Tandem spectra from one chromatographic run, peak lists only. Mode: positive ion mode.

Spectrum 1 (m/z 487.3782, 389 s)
81.0704 38
95.0860 66
107.0859 47
109.1016 47
119.0858 41
121.1014 45
135.1170 43
147.1170 39
175.1481 39
191.1794 100

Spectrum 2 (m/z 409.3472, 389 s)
81.0704 68
95.0860 100
107.0859 60
109.1015 67
119.0857 49
121.1014 67
135.1169 57
149.1326 51
189.1638 55
201.1638 66

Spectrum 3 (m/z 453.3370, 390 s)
95.0860 94
107.0859 63
109.1016 58
119.0858 65
135.1170 72
147.1170 60
175.1483 99
187.1484 56
189.1640 100
453.3377 59

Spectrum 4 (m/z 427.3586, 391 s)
81.0705 69
95.0860 100
107.0859 38
109.1015 56
119.0859 38
121.1015 44
135.1169 52
137.1326 62
189.1639 52
205.1587 55

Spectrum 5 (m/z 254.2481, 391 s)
55.0550 27
57.0706 50
69.0706 81
71.0862 30
81.0704 35
83.0861 100
95.0861 33
97.1016 69
121.1014 31
135.1169 36

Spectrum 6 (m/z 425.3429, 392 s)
95.0862 100
105.0705 67
107.0862 47
109.1018 64
119.0861 77
121.1017 59
133.1017 43
135.1173 52
175.1486 52
189.1644 86

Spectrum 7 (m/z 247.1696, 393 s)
95.0860 20
105.0704 16
107.0859 26
119.0858 36
133.1014 68
145.1013 32
159.1170 42
173.1328 19
177.0912 42
201.1640 100

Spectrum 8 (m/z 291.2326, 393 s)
57.0707 28
67.0550 44
79.0549 22
81.0706 49
93.0704 25
95.0861 31
107.0861 22
109.1018 23
121.1017 21
291.2326 100

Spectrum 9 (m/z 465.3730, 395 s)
95.0860 100
107.0859 77
109.1015 64
119.0859 73
121.1014 71
133.1015 57
135.1170 74
147.1172 51
161.1329 46
189.1639 41

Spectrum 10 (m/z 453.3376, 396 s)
95.0863 32
107.0863 18
121.1017 17
149.1330 18
175.1488 19
189.1644 32
217.1593 29
407.3324 52
435.3275 26
453.3383 100

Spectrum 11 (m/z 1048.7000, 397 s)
83.0111 2
453.3380 4
475.3204 100
476.3237 39
477.3269 3
535.3420 67
536.3453 33
537.3508 3

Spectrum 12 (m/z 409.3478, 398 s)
81.0706 25
95.0862 48
107.0861 28
109.1017 30
119.0860 27
121.1016 34
133.1016 34
135.1172 28
147.1172 28
189.1642 100

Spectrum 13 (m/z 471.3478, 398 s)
95.0864 41
109.1019 25
121.1018 27
133.1017 29
175.1487 23
187.1488 30
189.1647 28
201.1644 42
205.1594 50
425.3431 100

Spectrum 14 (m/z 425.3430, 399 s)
81.0707 56
95.0863 100
107.0863 43
109.1019 62
121.1018 55
123.1174 39
135.1174 46
137.1331 47
205.1596 48
425.3435 72

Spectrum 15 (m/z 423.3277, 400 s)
95.0862 34
107.0862 23
109.1018 26
119.0862 25
121.1017 24
135.1172 21
149.1329 29
187.1488 21
189.1643 33
423.3266 100

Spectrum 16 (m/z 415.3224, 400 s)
95.0862 99
107.0862 50
109.1017 59
121.1018 70
135.1173 73
149.1330 58
159.1173 56
173.1330 68
177.1278 58
191.1436 100

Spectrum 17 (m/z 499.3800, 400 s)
95.0861 95
107.0861 47
109.1016 60
121.1016 61
133.1015 50
135.1171 100
189.1640 88
191.1797 53
203.1797 47
499.3793 95

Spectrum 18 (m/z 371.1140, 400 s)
63.9433 6
79.0549 13
107.0496 74
124.0522 11
161.0600 11
167.0705 85
217.0499 100
279.0658 6
293.0812 8
299.0921 15

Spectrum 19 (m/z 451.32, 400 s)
105.0704 38
107.0860 26
119.0859 36
121.1015 27
175.1484 57
187.1484 29
189.1639 29
217.1590 100
233.1539 75
451.3219 66

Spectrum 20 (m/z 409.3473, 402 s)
81.0706 58
95.0862 98
107.0861 62
109.1017 56
121.1016 70
135.1171 57
149.1328 65
163.1485 71
187.1486 63
189.1642 100

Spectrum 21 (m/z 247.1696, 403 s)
95.0861 13
107.0860 17
119.0859 24
133.1015 40
145.1014 21
159.1171 26
173.1328 13
177.0913 28
201.1641 100
202.1674 11

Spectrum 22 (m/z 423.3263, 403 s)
95.0862 100
107.0862 61
109.1017 90
119.0860 79
121.1018 67
135.1173 60
149.1329 83
187.1487 51
189.1644 85
423.3255 61

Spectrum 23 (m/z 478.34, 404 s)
64.0524 97
87.9697 8
95.0016 7
95.0856 7
203.8432 7
372.6581 8
379.9616 8
478.3462 100

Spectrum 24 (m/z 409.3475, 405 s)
81.0705 56
95.0860 100
107.0859 62
109.1016 65
121.1015 74
135.1170 56
149.1326 88
163.1483 97
187.1485 84
189.1640 59

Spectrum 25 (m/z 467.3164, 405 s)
95.0860 83
107.0860 75
119.0858 75
121.1015 90
133.1015 96
145.1014 71
163.1482 72
175.1484 100
187.1483 87
231.1381 67

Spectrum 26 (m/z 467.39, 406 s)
95.0861 100
107.0861 80
109.1016 80
119.0860 64
121.1015 88
133.1015 88
135.1171 78
163.1485 71
175.1484 94
187.1483 84

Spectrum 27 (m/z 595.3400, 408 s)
480.2178 21
495.2408 31
496.2477 20
511.2722 68
512.2759 11
513.2875 6
529.2831 100
530.2866 18
531.2985 42
532.2999 8

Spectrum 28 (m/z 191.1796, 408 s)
69.0706 33
83.0861 19
93.0705 28
95.0861 79
107.0860 49
109.1016 45
121.1015 86
135.1171 77
149.1328 24
191.1797 100

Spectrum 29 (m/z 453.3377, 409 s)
95.0862 53
107.0862 40
109.1017 34
119.0860 46
121.1016 38
135.1172 56
149.1329 38
175.1487 75
189.1642 100
203.1436 45

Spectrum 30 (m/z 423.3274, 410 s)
95.0860 100
107.0859 76
109.1016 94
119.0857 69
121.1015 88
123.1171 68
133.1013 60
135.1171 62
147.1169 67
423.3243 76

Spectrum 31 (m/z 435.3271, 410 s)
95.0859 43
107.0859 36
119.0857 48
161.1325 42
175.1482 100
189.1639 63
201.1637 73
213.1638 73
389.3203 39
435.3264 53

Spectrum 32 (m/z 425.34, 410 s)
81.0704 55
95.0859 100
107.0858 48
109.1015 75
121.1013 56
135.1169 49
137.1325 44
149.1324 43
189.1639 44
205.1586 54

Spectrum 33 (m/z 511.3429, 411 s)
135.1171 25
175.1483 12
189.1640 15
201.1276 32
269.1904 42
377.2834 10
405.3165 18
437.3059 100
438.3087 18
465.3370 12

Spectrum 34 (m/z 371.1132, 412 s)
79.0548 14
107.0495 79
124.0521 10
161.0598 12
167.0704 87
217.0497 100
218.0533 6
279.0657 5
293.0805 9
299.0917 17

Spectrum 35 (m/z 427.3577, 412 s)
81.0705 48
95.0860 100
107.0859 51
109.1016 61
119.0858 95
121.1015 61
135.1170 64
147.1170 43
187.1482 39
427.3579 60

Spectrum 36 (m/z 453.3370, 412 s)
81.0706 52
95.0861 99
107.0861 55
109.1017 58
119.0860 64
121.1015 54
135.1171 73
149.1329 46
175.1485 88
189.1642 100

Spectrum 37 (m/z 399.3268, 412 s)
81.0705 42
95.0861 100
107.0861 33
109.1017 32
121.1016 34
135.1172 47
147.1172 23
149.1328 48
177.1278 17
191.1798 50

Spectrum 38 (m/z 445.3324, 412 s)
69.0707 48
85.0655 54
95.0862 73
107.0861 54
109.1017 57
121.1017 100
133.1015 53
147.1172 56
149.1329 51
173.1328 50

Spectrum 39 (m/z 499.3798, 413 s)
95.0862 99
109.1018 58
119.0861 57
121.1017 63
133.1016 54
135.1173 79
175.1487 64
189.1643 89
203.1800 62
499.3802 100

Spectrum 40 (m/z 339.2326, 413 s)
81.0705 100
95.0861 26
105.0704 43
131.0859 27
145.1014 37
175.1485 39
197.1329 41
279.2110 27
293.2267 43
339.2327 26

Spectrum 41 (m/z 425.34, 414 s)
81.0706 56
95.0861 100
107.0860 61
109.1017 73
119.0860 40
121.1016 67
123.1173 41
133.1014 42
135.1171 64
425.3426 78

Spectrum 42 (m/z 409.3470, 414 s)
95.0859 100
107.0858 65
109.1015 59
119.0858 57
121.1013 68
135.1169 50
189.1638 51
191.1795 81
201.1637 50
219.1747 53

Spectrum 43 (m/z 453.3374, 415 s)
95.0861 44
107.0860 32
119.0859 40
121.1015 30
135.1172 44
147.1171 29
175.1486 70
189.1641 100
203.1435 39
203.1799 40

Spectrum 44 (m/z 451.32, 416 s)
95.0861 79
107.0860 69
119.0859 100
121.1016 71
133.1015 70
147.1170 66
175.1485 79
187.1487 68
189.1641 81
201.1640 67

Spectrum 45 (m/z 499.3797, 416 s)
95.0861 92
109.1017 57
119.0860 56
121.1017 62
135.1172 67
175.1485 66
177.1641 52
189.1642 70
203.1798 72
499.3795 100

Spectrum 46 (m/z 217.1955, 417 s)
81.0706 24
95.0862 43
107.0861 31
109.1017 41
121.1016 47
133.1015 27
135.1172 39
147.1172 41
161.1328 56
217.1956 100

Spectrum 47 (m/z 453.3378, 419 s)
81.0708 53
95.0864 70
107.0865 91
109.1021 59
119.0864 61
121.1020 73
135.1176 79
147.1176 59
175.1490 78
189.1648 100

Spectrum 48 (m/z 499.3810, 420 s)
95.0864 69
109.1021 41
119.0865 39
121.1020 47
135.1177 47
175.1492 48
177.1647 39
189.1648 68
203.1805 46
499.3826 100

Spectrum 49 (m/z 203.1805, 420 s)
95.0865 37
105.0708 23
107.0865 21
109.1021 28
119.0864 44
121.1020 14
133.1020 64
147.1177 60
161.1334 30
203.1806 100

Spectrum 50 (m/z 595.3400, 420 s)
261.0795 15
262.0871 30
280.0983 20
294.0775 45
449.2368 63
450.2428 19
451.2529 28
465.2696 43
467.2850 100
468.2865 15

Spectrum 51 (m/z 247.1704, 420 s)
95.0864 14
107.0864 17
119.0863 30
131.0863 12
133.1019 43
145.1019 25
159.1176 27
173.1334 13
177.0919 31
201.1647 100

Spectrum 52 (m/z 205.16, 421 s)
95.0864 10
107.0864 26
119.0863 12
121.1019 20
135.1175 11
149.0969 11
149.1332 9
163.1125 100
163.1488 11
205.1597 22

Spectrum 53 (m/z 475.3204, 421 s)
56.9518 6
63.9812 37
63.9851 54
63.9877 8
81.0706 5
107.0866 6
278.9413 5
475.3209 100

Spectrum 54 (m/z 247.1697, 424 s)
95.0861 11
105.0703 11
107.0860 18
119.0860 22
133.1014 33
145.1015 19
159.1171 23
177.0913 24
201.1642 100
202.1678 10

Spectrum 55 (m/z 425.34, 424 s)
81.0706 48
95.0862 100
107.0862 52
109.1018 64
121.1017 46
133.1017 40
135.1173 52
137.1329 44
161.1329 37
219.1748 41

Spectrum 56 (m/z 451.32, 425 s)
95.0861 99
107.0497 87
119.0859 100
133.1014 78
145.1013 73
159.1173 75
175.1485 91
187.1482 92
189.1641 99
201.1640 81

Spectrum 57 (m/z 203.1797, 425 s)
95.0861 34
105.0704 25
107.0860 17
109.1016 25
119.0859 44
121.1015 15
133.1014 59
147.1170 65
161.1327 38
203.1798 100

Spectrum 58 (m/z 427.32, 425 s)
81.0705 100
95.0861 85
107.0860 63
109.1016 55
121.1015 84
133.1014 42
135.1171 47
149.1328 41
161.1329 43
175.1485 41

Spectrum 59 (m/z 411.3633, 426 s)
81.0706 39
95.0861 100
107.0860 63
109.1016 46
121.1015 59
135.1171 40
149.1328 43
163.1483 77
175.1484 28
189.1641 42

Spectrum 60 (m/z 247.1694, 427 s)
95.0861 15
107.0860 21
119.0859 30
131.0860 14
133.1015 45
145.1013 25
159.1172 32
177.0914 34
201.1642 100
202.1676 15

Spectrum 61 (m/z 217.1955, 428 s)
95.0861 74
107.0860 45
109.1017 83
119.0859 50
121.1015 46
123.1172 40
133.1014 39
147.1170 56
161.1327 70
217.1954 100

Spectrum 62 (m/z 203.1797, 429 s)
95.0860 40
105.0703 29
107.0859 27
109.1016 33
119.0858 37
121.1014 19
133.1013 57
147.1170 63
161.1326 31
203.1797 100

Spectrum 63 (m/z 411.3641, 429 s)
81.0707 59
95.0863 100
107.0863 58
109.1019 73
121.1017 65
135.1174 64
149.1331 42
163.1486 50
189.1645 58
229.1958 58

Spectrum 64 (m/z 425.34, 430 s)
81.0707 53
95.0863 100
107.0863 48
109.1019 70
121.1019 62
123.1175 45
135.1174 53
137.1332 50
161.1332 41
189.1645 41

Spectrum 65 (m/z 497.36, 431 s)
95.0861 55
107.0859 43
109.1016 36
121.1016 42
135.1170 63
149.0961 49
161.1326 40
189.1638 34
301.2165 36
497.3636 100

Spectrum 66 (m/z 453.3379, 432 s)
95.0862 70
107.0860 53
109.1017 61
119.0860 65
121.1015 64
133.1015 55
135.1172 54
175.1486 68
189.1641 100
201.1641 56

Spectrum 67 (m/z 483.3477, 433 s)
95.0860 15
109.1015 8
119.0858 12
133.1014 7
175.1482 8
189.1639 29
233.1540 13
423.3262 100
424.3293 21
483.3496 9

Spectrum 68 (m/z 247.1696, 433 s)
95.0861 6
107.0859 7
119.0859 7
133.1014 21
145.1013 11
159.1170 11
177.0911 9
201.1640 100
202.1674 12
247.1696 6

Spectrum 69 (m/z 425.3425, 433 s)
81.0705 50
95.0860 100
107.0859 63
109.1016 68
119.0858 67
121.1015 62
135.1170 49
187.1484 37
219.1743 38
425.3418 60

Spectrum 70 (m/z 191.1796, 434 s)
69.0705 35
83.0860 18
93.0703 27
95.0859 77
107.0858 49
109.1014 47
121.1013 84
135.1168 75
149.1326 19
191.1794 100

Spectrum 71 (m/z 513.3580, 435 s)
95.0860 54
107.0860 47
119.0858 50
121.1014 42
135.1168 73
163.1478 39
175.1482 100
189.1638 96
203.1432 54
271.2057 58

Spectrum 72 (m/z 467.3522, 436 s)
95.0860 65
105.0702 57
107.0859 39
119.0858 55
121.1013 41
135.1170 42
147.1169 39
189.1638 100
191.1795 96
277.1799 41

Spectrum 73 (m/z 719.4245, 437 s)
94.0268 1
163.0487 1
301.1783 1
344.2210 1
370.1990 9
371.2037 1
441.2365 19
442.2390 3
663.3589 1
719.4243 100

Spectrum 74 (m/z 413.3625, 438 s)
55.0549 49
57.0342 34
57.0706 93
69.0705 100
71.0861 62
81.0704 46
83.0860 86
85.1016 30
95.0859 49
97.1015 66

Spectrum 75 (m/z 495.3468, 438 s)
95.0861 35
105.0702 66
119.0859 50
133.1014 45
147.1170 45
161.1325 32
175.1483 66
189.1639 100
201.1641 24
277.1797 70

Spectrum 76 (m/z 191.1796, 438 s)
69.0705 36
81.0705 19
93.0704 29
95.0860 78
107.0859 51
109.1015 48
121.1014 89
135.1170 85
149.1326 22
191.1796 100

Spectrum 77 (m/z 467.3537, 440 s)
81.0705 46
95.0861 62
105.0704 48
109.1016 49
119.0858 54
135.1171 48
147.1169 44
189.1640 100
191.1798 81
467.3547 92

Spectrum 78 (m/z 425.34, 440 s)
81.0707 62
95.0863 100
107.0863 62
109.1020 86
121.1019 59
123.1176 51
133.1017 42
135.1175 61
161.1332 46
215.1804 72

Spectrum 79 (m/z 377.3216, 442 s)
57.0707 16
69.0707 100
70.0740 7
81.0706 19
83.0862 23
157.1015 18
159.1172 12
251.1799 7
252.1870 10
377.3213 7

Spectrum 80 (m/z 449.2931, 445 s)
57.0710 8
69.0710 13
81.0710 10
83.0866 11
95.0867 12
97.1022 11
109.1022 10
165.0557 9
361.2764 100
362.2798 18

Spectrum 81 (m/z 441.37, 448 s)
81.0707 46
95.0863 100
107.0863 53
109.1019 78
121.1017 68
123.1175 41
135.1173 48
149.1330 38
177.1647 49
203.1803 36

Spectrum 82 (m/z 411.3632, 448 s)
81.0705 47
95.0861 100
107.0860 55
109.1016 69
121.1015 54
135.1170 62
147.1170 37
161.1327 41
175.1484 50
189.1641 48

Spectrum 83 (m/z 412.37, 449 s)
81.0704 42
95.0859 100
107.0859 40
109.1014 63
121.1013 49
135.1169 56
149.1325 35
161.1325 37
175.1482 48
189.1638 36

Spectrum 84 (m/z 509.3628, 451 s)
64.6720 1
449.3408 15
450.3441 3
509.3623 100

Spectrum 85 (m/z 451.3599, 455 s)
81.0709 44
95.0865 62
107.0865 52
121.1021 39
133.1020 39
135.1177 59
149.1334 91
163.1491 100
241.1963 36
255.2122 59

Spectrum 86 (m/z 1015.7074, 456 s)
83.0114 22
459.3272 17
460.3294 3
475.3572 16
519.3484 100
520.3512 14

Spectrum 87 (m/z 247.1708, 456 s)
95.0865 23
107.0865 29
119.0865 48
133.1021 66
145.1021 34
159.1178 39
173.1335 19
177.0921 45
201.1650 100
202.1684 33

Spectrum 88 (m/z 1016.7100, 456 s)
83.0114 30
459.3265 19
460.3298 8
475.3569 17
476.3595 6
519.3481 100
520.3518 52
521.3512 6

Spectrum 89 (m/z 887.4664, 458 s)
71.0504 56
83.0504 62
85.0297 26
111.0453 84
113.0611 30
129.0560 79
767.4293 21
827.4479 100
828.4521 26
887.4692 59

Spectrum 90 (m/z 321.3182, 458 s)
55.0555 36
57.0711 42
67.0555 36
69.0711 100
81.0711 71
83.0868 85
95.0868 80
97.1025 71
109.1024 46
121.1025 36

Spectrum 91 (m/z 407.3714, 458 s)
81.0712 48
95.0868 100
107.0869 49
109.1025 73
119.0870 39
121.1026 43
123.1181 54
135.1181 39
137.1338 40
407.3714 38

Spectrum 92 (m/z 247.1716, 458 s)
95.0869 19
107.0869 23
119.0869 36
133.1025 54
145.1024 28
159.1183 38
173.1341 22
177.0928 44
201.1658 100
229.1973 23

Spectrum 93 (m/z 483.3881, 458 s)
95.0869 57
109.1025 39
119.0869 24
121.1025 39
135.1182 44
149.1340 28
161.1340 24
175.1498 28
189.1656 28
191.1812 100

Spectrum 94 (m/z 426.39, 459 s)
69.0711 39
81.0712 51
95.0868 100
107.0868 52
109.1025 76
121.1025 61
123.1182 38
135.1181 57
161.1339 40
191.1814 46

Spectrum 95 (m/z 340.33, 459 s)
57.0712 100
69.0712 73
71.0869 73
81.0713 46
83.0869 68
85.1026 39
95.0870 47
97.1026 49
121.1026 35
135.1183 32

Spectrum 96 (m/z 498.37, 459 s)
95.0869 93
107.0870 81
119.0870 100
121.1027 67
133.1026 77
135.1183 84
147.1183 60
189.1657 91
201.1657 86
203.1818 65

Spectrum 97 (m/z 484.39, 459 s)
95.0869 57
107.0870 28
109.1026 38
119.0870 26
121.1026 42
135.1183 39
149.1341 28
161.1342 28
175.1500 31
191.1814 100

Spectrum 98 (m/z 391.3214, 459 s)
55.0552 17
57.0708 43
69.0707 34
83.0863 26
95.0863 11
97.1018 12
125.0603 28
137.0602 100
149.0239 13
391.3226 33

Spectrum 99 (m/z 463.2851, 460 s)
95.0860 2
107.0862 2
131.0473 6
145.0293 16
177.0557 48
178.0585 3
355.2265 88
356.2298 13
463.2816 100

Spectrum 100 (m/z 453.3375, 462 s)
81.0705 67
95.0861 83
107.0861 81
109.1016 63
121.1015 67
135.1171 75
175.1480 73
189.1640 71
435.3281 73
453.3381 100

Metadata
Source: Euphorbiaceae
MS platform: Q-Exactive Plus
Study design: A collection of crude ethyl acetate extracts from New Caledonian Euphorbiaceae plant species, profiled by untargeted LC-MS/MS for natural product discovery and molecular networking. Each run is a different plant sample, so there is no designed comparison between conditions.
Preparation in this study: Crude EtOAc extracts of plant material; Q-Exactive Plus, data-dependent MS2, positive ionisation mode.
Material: plant crude extract
Setting: New Caledonia
Extract: ethyl acetate
Method: Q-Exactive Plus, ddMS2, positive mode
Study: New Caledonian Euphorbiaceae part1
